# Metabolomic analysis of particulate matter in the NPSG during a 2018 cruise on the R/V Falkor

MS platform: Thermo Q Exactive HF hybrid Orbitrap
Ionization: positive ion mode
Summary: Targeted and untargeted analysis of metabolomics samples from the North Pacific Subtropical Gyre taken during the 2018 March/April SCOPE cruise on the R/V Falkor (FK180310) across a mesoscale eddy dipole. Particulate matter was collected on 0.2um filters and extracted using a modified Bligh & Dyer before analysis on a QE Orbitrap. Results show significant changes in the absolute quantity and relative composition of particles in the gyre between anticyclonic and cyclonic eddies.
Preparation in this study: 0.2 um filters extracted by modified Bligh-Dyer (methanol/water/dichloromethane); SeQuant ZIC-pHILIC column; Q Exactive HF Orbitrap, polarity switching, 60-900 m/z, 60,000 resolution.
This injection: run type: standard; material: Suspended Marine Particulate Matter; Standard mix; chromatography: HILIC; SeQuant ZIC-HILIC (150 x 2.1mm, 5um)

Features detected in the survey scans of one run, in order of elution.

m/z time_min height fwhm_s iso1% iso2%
266.223 8.32 1.4e5 9 - -
157.170 8.32 1.3e5 11 - -
154.086 8.32 1.2e5 508 - -
123.117 8.32 1.1e5 39 - -
336.326 8.32 1.1e5 9 - -
247.167 8.32 1.0e5 17 - -
196.097 8.32 1.0e5 20 - -
139.123 8.32 1.0e5 16 - -
129.066 8.32 8.3e4 32 - -
126.078 8.32 8.3e4 145 - -
135.066 8.32 8.2e4 7 - -
183.161 8.32 7.9e4 13 - -
192.123 8.32 7.6e4 10 - -
96.056 8.32 7.6e4 20 - -
137.071 8.32 6.9e4 31 - -
127.062 8.32 6.8e4 9 - -
246.134 8.32 6.7e4 15 - -
178.123 8.32 6.3e4 82 - -
145.050 8.32 6.2e4 15 - -
161.096 8.32 6.1e4 37 - -
96.081 8.32 6.0e4 18 - -
210.112 8.32 5.9e4 29 - -
108.081 8.32 5.8e4 14 - -
242.947 8.34 1.8e5 30 25 -
207.068 8.34 1.4e5 12 - -
366.051 8.34 7.6e4 10 - -
172.181 8.34 5.0e4 53 - -
259.118 8.34 3.8e4 10 - -
77.110 8.35 2.5e5 14 - -
202.966 8.35 1.8e5 22 - -
292.139 8.35 6.2e4 94 - -
277.199 8.35 6.0e4 21 - -
353.981 8.35 4.7e4 17 - -
332.924 8.35 4.7e4 15 - -
184.133 8.35 4.2e4 12 - -
261.133 8.35 4.1e4 12 - -
229.107 8.35 4.1e4 5 - -
226.983 8.38 1.4e5 23 - -
165.063 8.38 1.0e5 6 - -
176.025 8.38 4.7e4 15 - -
